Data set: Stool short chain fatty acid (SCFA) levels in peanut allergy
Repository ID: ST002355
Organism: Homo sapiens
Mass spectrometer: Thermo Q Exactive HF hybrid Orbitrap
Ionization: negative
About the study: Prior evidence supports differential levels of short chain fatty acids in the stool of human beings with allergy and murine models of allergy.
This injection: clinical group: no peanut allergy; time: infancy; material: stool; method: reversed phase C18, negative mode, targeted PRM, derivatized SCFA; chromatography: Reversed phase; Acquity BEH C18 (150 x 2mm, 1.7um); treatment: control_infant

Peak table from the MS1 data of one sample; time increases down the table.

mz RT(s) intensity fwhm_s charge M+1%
295.8822 578 5.4e3 17 - -
268.8689 578 5.0e3 3 - -
365.8899 579 7.4e3 3 - -
157.0863 579 5.8e3 41 - -
177.9517 579 5.0e3 3 - -
173.9773 579 4.9e3 2 - -
235.8614 579 1.3e4 4 - -
339.9116 579 8.5e3 5 - -
300.9196 579 6.8e3 10 - -
235.9928 579 6.7e3 2 - -
278.9715 579 5.1e3 9 - -
348.8598 579 5.7e3 7 - -
215.0098 579 2.0e4 3 - -
174.9965 580 1.9e4 3 - -
181.0158 580 1.0e4 3 - -
239.1890 580 9.5e3 3 - -
206.0570 580 7.6e3 3 - -
214.8920 580 7.1e3 9 - -
243.0105 580 5.4e3 5 - -
162.0190 580 9.8e3 2 - -
171.0194 580 7.3e3 4 - -
259.0686 581 5.5e3 2 - -
372.0957 581 8.5e3 2 - -
365.8898 581 5.9e3 3 - -
411.8555 581 5.6e3 21 - -
410.8787 581 5.2e3 51 - -
174.9141 582 2.0e4 5 - -
440.1333 582 1.7e4 3 - -
471.2432 582 6.1e3 2 - -
476.1099 582 5.1e3 2 - -
247.9627 582 4.8e3 17 - -
381.0888 582 1.1e4 3 - -
498.2907 582 1.1e4 3 - -
339.9117 582 7.5e3 3 - -
271.9023 582 5.3e3 23 - -
323.9387 582 5.0e3 18 - -
315.0742 583 1.5e4 3 - -
191.9311 583 7.1e3 11 - -
327.1808 583 5.6e3 15 - -
157.9306 583 5.2e3 11 - -
431.2296 584 6.9e3 2 - -
391.8975 584 5.0e3 10 - -
219.9312 585 6.7e3 33 - -
401.8831 585 5.2e3 4 - -
444.8920 585 5.2e3 16 - -
495.0952 585 4.9e3 4 - -
290.9496 585 4.9e3 14 - -
207.8777 585 5.2e3 25 - -
339.9124 585 1.0e4 6 - -
299.1494 585 7.6e3 18 - -
255.0374 585 7.3e3 3 - -
199.8985 585 7.5e3 16 - -
174.9976 586 1.6e4 2 - -
218.9703 586 5.2e3 6 - -
345.0959 586 7.1e3 2 - -
248.8873 586 6.7e3 22 - -
234.1582 586 5.1e3 13 - -
215.0098 586 1.7e4 4 - -
164.8969 586 5.9e3 13 - -
363.8895 586 5.2e3 4 - -
235.9893 587 1.2e4 2 - -
366.9314 587 7.1e3 4 - -
317.8927 587 4.8e3 15 - -
258.0290 587 7.2e3 3 - -
232.9982 587 5.6e3 33 - -
366.8881 587 5.6e3 9 - -
285.0481 587 1.6e4 3 - -
174.9961 588 2.0e4 7 - -
235.9900 588 1.3e4 5 - -
181.0154 588 9.2e3 7 - -
453.2868 588 8.8e3 3 - -
365.8899 588 7.1e3 4 - -
457.1125 588 6.0e3 3 - -
166.9261 589 1.1e4 5 - -
242.8757 589 7.1e3 19 - -
481.3182 589 6.5e3 2 - -
191.9312 589 5.9e3 5 - -
176.8836 589 5.9e3 7 - -
227.9668 589 5.4e3 15 - -
172.9836 589 1.9e4 1 - -
202.9607 589 5.6e3 17 - -
433.8375 589 5.4e3 6 - -
199.0021 589 5.2e3 18 - -
388.8746 589 6.4e3 11 - -
453.9273 589 5.2e3 15 - -
174.9983 589 5.1e3 2 - -
290.8739 589 4.9e3 15 - -
234.9765 590 7.3e3 2 - -
274.9607 590 5.7e3 62 - -
207.9571 590 5.5e3 3 - -
187.8732 590 6.0e3 16 - -
339.9121 591 8.3e3 3 - -
365.1410 591 1.7e4 24 - -
284.9325 591 4.8e3 23 - -
207.9759 591 4.8e3 21 - -
263.0995 591 6.3e3 2 - -
324.9432 591 5.5e3 4 - -
273.1283 591 5.4e3 2 - -
239.0150 591 5.2e3 6 - -
176.8167 592 9.8e3 9 - -
227.1225 592 7.8e3 3 - -
389.8925 592 6.3e3 19 - -
354.1217 592 6.2e3 3 - -
350.0153 592 7.2e3 4 - -
222.9837 592 5.5e3 13 - -
275.9065 592 5.4e3 22 - -
370.9749 592 5.3e3 3 - -
271.0864 593 1.9e4 3 - -
174.9139 593 1.9e4 7 - -
384.0821 593 1.8e4 4 - -
316.0944 593 1.0e4 4 - -
482.9992 593 9.1e3 3 - -
415.0118 593 8.9e3 2 - -
210.9297 593 5.5e3 2 - -
372.0143 593 4.9e3 2 - -
352.0132 593 8.6e3 4 - -
367.9881 593 8.0e3 2 - -
316.8879 593 5.7e3 20 - -
369.9856 593 5.4e3 2 - -
394.9541 593 5.0e3 2 - -
239.1288 593 7.0e3 9 - -
173.9441 593 5.9e3 23 - -
375.8444 593 6.3e3 20 - -
261.9202 593 5.9e3 21 - -
445.8324 593 5.4e3 12 - -
256.9209 593 4.8e3 2 - -
191.9299 594 5.1e3 8 - -
339.9111 594 7.2e3 7 - -
415.8674 594 5.3e3 38 - -
301.9348 594 5.4e3 21 - -
174.9967 595 2.0e4 6 - -
235.9906 595 1.3e4 6 - -
181.0159 595 9.9e3 5 - -
431.2295 595 8.5e3 2 - -
201.9322 595 6.4e3 18 - -
287.9132 595 5.4e3 5 - -
196.0248 595 5.3e3 3 - -
199.0585 595 5.0e3 2 - -
386.8631 595 5.4e3 11 - -
460.1056 595 6.0e3 3 - -
247.9627 595 5.0e3 8 - -
260.0680 596 9.5e3 3 - -
339.9124 596 7.9e3 5 - -
322.9204 596 5.4e3 1 - -
226.0293 596 2.1e4 3 - -
317.8927 597 5.6e3 5 - -
354.8962 597 5.6e3 8 - -
191.9298 597 5.6e3 25 - -
263.8898 597 6.8e3 30 - -
420.8604 597 5.1e3 7 - -
462.8799 597 6.6e3 38 - -
199.8987 597 7.6e3 12 - -
249.9052 597 5.3e3 16 - -
401.8832 597 4.9e3 10 - -
174.9141 598 1.9e4 4 - -
305.2162 598 6.9e3 48 - -
156.8947 598 5.0e3 4 - -
331.0803 598 1.6e4 3 - -
489.8304 599 5.8e3 29 - -
187.8732 599 5.1e3 10 - -
251.1266 599 1.4e4 3 - -
394.9766 599 7.8e3 28 - -
336.1764 599 6.1e3 6 - -
210.9299 599 4.8e3 6 - -
190.9484 599 1.2e4 3 - -
399.0015 599 7.8e3 3 - -
219.8626 599 5.4e3 7 - -
174.9971 600 1.9e4 3 - -
460.8578 600 4.9e3 20 - -
156.9868 600 5.1e3 2 - -
258.9365 601 6.1e3 12 - -
174.9151 601 1.6e4 2 - -
339.9119 601 9.9e3 2 - -
180.9300 601 7.7e3 2 - -
354.8968 601 5.6e3 5 - -
366.8880 601 6.3e3 45 - -
323.9009 601 4.9e3 8 - -
351.9013 602 6.6e3 30 - -
441.8935 602 5.1e3 7 - -
174.9968 602 1.9e4 2 - -
215.0098 602 1.5e4 3 - -
181.0162 602 9.2e3 11 - -
289.8908 602 5.3e3 24 - -
323.9388 602 4.9e3 5 - -
235.9910 602 1.3e4 11 - -
208.0362 602 8.4e3 3 - -
256.9395 603 8.5e3 8 - -
425.0862 603 6.3e3 3 - -
192.9453 603 4.9e3 9 - -
288.9150 603 4.9e3 10 - -
443.1694 603 9.8e3 3 - -
212.0199 603 5.3e3 20 - -
210.0962 603 2.6e4 4 - -
190.9484 603 2.0e4 5 - -
180.9302 603 7.9e3 2 - -
360.9750 603 6.0e3 48 - -
284.9324 604 5.3e3 6 - -
295.8822 604 5.2e3 15 - -
207.9186 604 4.9e3 2 - -
227.9668 604 5.0e3 6 - -
